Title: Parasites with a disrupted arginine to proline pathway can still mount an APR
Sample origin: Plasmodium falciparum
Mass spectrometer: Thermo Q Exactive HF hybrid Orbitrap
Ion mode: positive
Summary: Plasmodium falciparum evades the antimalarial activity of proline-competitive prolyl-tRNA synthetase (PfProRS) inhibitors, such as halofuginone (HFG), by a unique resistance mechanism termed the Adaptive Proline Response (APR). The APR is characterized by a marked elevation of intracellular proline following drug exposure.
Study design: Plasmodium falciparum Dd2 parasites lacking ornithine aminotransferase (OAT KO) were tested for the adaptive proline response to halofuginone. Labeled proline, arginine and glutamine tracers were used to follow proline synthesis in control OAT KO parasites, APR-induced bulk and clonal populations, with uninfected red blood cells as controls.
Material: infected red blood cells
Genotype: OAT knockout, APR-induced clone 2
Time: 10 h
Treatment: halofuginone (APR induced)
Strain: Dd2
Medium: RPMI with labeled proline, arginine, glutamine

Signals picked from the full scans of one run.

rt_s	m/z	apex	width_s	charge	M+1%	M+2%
546	131.118	2.2e6	2	-	-	-
546	158.027	1.8e6	8	-	-	-
546	100.076	2.8e6	2	-	-	-
546	151.035	5.4e5	6	-	-	-
547	141.959	7.7e5	1	-	-	-
547	140.068	6.7e5	1	-	-	-
547	130.159	6.9e5	2	-	-	-
547	151.035	5.9e5	1	-	-	-
547	100.076	2.7e6	3	-	-	-
547	177.958	3.9e5	2	-	-	-
548	247.166	1.5e6	4	-	-	-
548	143.997	1.2e6	6	-	-	-
548	124.087	9.2e5	3	-	-	-
548	152.947	6.6e5	7	-	-	-
548	194.115	4.8e5	4	-	-	-
548	146.980	4.4e5	3	-	-	-
548	218.984	3.4e5	23	-	-	-
549	102.128	9.4e5	4	-	-	-
549	162.112	6.0e5	3	-	-	-
549	172.133	6.6e5	1	-	-	-
549	84.960	3.0e6	8	-	-	-
549	187.225	1.3e6	1	-	-	-
549	140.068	9.8e5	4	1	6	-
549	141.000	5.3e5	1	-	-	-
549	265.177	4.2e5	13	-	-	-
549	156.042	3.3e5	12	-	-	-
550	74.096	2.6e6	2	-	-	-
550	144.982	8.5e5	2	-	-	-
551	143.997	1.1e6	2	-	-	-
551	141.000	5.6e5	3	-	-	-
551	124.087	8.7e5	3	-	-	-
551	172.133	6.8e5	4	-	-	-
551	184.986	5.4e5	2	-	-	-
552	144.982	1.0e6	3	-	-	-
552	102.128	9.3e5	2	-	-	-
552	130.159	7.3e5	5	-	-	-
552	194.115	5.1e5	3	-	-	-
552	177.958	3.4e5	1	-	-	-
552	141.959	1.7e6	2	-	-	-
552	182.985	1.5e6	1	-	-	-
